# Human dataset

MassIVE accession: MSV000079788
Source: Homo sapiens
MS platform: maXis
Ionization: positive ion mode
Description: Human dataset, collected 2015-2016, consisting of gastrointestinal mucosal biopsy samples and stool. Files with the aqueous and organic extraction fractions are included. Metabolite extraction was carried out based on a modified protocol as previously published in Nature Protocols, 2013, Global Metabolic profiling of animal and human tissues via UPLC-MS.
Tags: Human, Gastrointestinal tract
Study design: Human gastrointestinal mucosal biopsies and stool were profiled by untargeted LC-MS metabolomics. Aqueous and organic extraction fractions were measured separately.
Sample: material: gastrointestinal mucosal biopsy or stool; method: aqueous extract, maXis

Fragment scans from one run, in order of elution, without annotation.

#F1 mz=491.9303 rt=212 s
414.235|381 396.221|302 302.133|232 301.150|292 290.096|259 283.140|300 244.163|857 226.154|292 199.073|211 186.123|357 147.113|269 136.076|267 129.103|1000 110.070|212

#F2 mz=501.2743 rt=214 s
485.263|643 457.264|298 286.135|291 258.102|310 242.107|315 240.130|305 219.074|365 216.092|322 200.172|315 183.146|320 155.113|340 136.071|279 129.100|1000 118.084|331

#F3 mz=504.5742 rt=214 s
424.209|190 310.170|179 245.072|239 230.145|216 219.076|247 217.078|214 199.067|210 171.072|353 147.108|229 136.072|406 130.084|195 129.100|1000 104.051|153 102.052|482

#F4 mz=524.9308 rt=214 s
471.318|166 383.178|105 284.116|337 229.114|153 226.150|478 213.082|324 202.122|133 201.119|1000 185.087|160 183.109|145 161.088|111 156.098|131 129.099|244 120.078|129

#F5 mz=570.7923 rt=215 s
288.013|37 287.011|218 286.017|75 285.015|596 158.004|39 157.010|102 156.008|1000 129.100|35 108.042|104

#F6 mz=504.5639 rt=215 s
356.210|169 250.107|196 245.065|210 230.139|208 219.071|382 199.063|205 171.069|293 147.106|172 136.070|398 130.082|159 129.097|1000 114.054|156 104.048|195 102.050|319

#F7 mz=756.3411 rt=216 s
756.337|325 341.202|549 285.004|370 269.112|271 258.094|467 243.088|267 240.121|489 235.110|271 216.122|430 213.076|360 209.080|307 195.073|287 173.085|309 129.096|1000

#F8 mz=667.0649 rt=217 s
622.002|284 387.134|401 316.100|700 288.106|373 258.098|271 245.066|422 240.123|296 227.057|1000 217.072|307 189.079|320 187.064|316 159.070|253 143.112|383 129.097|776

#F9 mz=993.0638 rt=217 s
619.278|108 373.157|119 355.145|171 313.171|119 258.093|91 244.120|316 240.125|116 226.109|458 217.073|84 213.078|93 187.063|126 130.100|90 129.097|1000 102.051|97

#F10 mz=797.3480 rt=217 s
631.288|197 313.173|396 303.163|376 242.140|1000 226.110|143 225.114|278 214.145|185 208.090|203 201.078|183 200.094|129 183.141|183 131.113|358 129.096|580 101.067|160

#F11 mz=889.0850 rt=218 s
387.135|483 343.144|193 317.105|209 316.100|1000 288.108|190 286.130|220 258.099|243 246.071|200 245.069|253 242.140|186 227.056|463 212.093|220 173.082|173 129.095|280

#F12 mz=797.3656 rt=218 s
631.303|348 339.195|424 313.181|260 312.111|170 303.171|213 242.145|1000 225.119|520 211.140|240 208.094|215 201.085|188 200.134|219 183.144|208 131.115|726 129.100|338

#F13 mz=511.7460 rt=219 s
488.271|337 417.235|271 304.155|223 266.119|152 209.098|125 201.083|122 175.115|374 159.088|1000 158.090|126 157.130|111 136.073|339 132.079|129 129.100|149 110.069|217

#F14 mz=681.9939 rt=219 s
681.996|93 522.306|91 488.270|136 187.082|118 175.115|187 160.092|136 159.089|1000 143.079|108 136.074|116 132.078|105 130.061|111 129.099|307 115.085|90 110.069|339

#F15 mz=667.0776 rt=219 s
623.019|244 622.016|1000 316.106|335 245.122|164 244.123|142 240.127|145 227.063|276 215.136|166 213.082|231 201.079|162 159.074|282 143.114|144 129.100|467 129.065|150

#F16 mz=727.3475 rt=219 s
556.331|383 450.222|292 339.195|433 294.178|325 227.103|396 218.147|448 212.100|310 209.091|622 200.133|310 199.102|511 181.095|489 175.113|333 136.073|423 129.099|1000

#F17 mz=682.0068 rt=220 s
617.321|130 550.304|109 522.310|107 390.217|124 248.114|126 187.087|106 186.123|140 175.120|126 160.094|132 159.092|1000 136.076|205 129.101|287 115.086|148 110.072|329

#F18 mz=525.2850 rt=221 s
525.287|1000 201.122|68 197.129|63 185.091|85 171.077|63 169.131|60 159.090|56 155.082|54 147.114|72 130.088|66 129.103|151 122.070|57 120.081|73 110.071|93

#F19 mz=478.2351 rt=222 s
244.129|143 240.133|167 234.144|159 226.117|195 215.137|175 213.087|158 209.092|111 201.086|95 197.127|120 185.092|125 173.091|89 129.102|1000 120.080|96 102.054|107

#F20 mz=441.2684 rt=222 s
363.176|232 341.194|163 257.138|224 237.123|280 235.116|227 204.132|132 195.088|331 167.091|192 166.060|210 162.103|155 136.076|656 129.101|290 120.081|473 110.071|1000

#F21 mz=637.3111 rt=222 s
624.327|161 362.240|198 244.129|240 243.132|144 240.134|164 234.144|234 226.118|305 213.087|551 171.115|126 136.073|147 130.087|163 129.102|1000 110.071|137 102.053|134

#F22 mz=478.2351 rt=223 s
344.125|127 244.126|146 240.132|149 234.143|193 226.118|234 215.139|201 213.086|307 209.093|120 185.093|199 159.110|190 129.102|1000 110.073|123 104.053|171 102.055|133

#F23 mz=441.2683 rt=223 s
310.175|235 266.161|246 237.124|183 235.118|180 228.135|264 209.102|197 195.089|259 186.088|356 171.148|467 136.076|475 129.103|679 122.070|184 120.081|315 110.071|1000

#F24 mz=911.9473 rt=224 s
911.942|324 611.828|91 503.316|108 486.217|161 388.153|159 387.151|1000 375.221|86 317.115|198 316.113|941 288.117|119 260.196|158 245.074|304 227.067|167 147.114|123

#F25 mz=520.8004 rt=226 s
414.208|542 413.199|858 284.161|383 248.165|619 217.081|628 183.150|340 169.132|594 169.092|323 155.081|316 147.114|514 129.102|774 127.087|1000 120.080|333 110.071|826

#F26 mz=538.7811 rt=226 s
344.127|105 244.129|157 240.134|137 226.118|247 216.135|100 215.138|172 213.086|236 201.086|94 173.091|93 147.112|93 130.105|85 130.087|92 129.102|1000 102.054|124

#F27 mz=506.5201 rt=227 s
383.163|298 240.131|320 237.140|339 213.082|306 201.124|352 200.138|311 199.104|295 187.142|291 175.123|335 159.090|529 141.100|359 136.075|473 129.102|1000 110.072|985

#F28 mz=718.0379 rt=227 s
544.206|110 415.163|212 355.160|121 344.127|119 260.194|182 244.127|257 241.138|119 240.132|164 227.118|124 226.117|390 213.085|307 147.113|149 130.085|125 129.102|1000

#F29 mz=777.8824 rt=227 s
387.151|801 317.113|428 316.112|525 288.118|512 258.110|396 244.094|326 227.067|1000 201.123|400 201.088|346 187.106|343 143.121|398 143.082|361 141.101|413 129.101|555

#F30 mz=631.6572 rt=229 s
532.590|277 480.225|220 258.142|346 213.088|263 189.086|209 187.144|248 187.105|216 185.128|1000 169.098|273 157.133|867 155.081|215 129.101|572 120.079|219 110.072|520
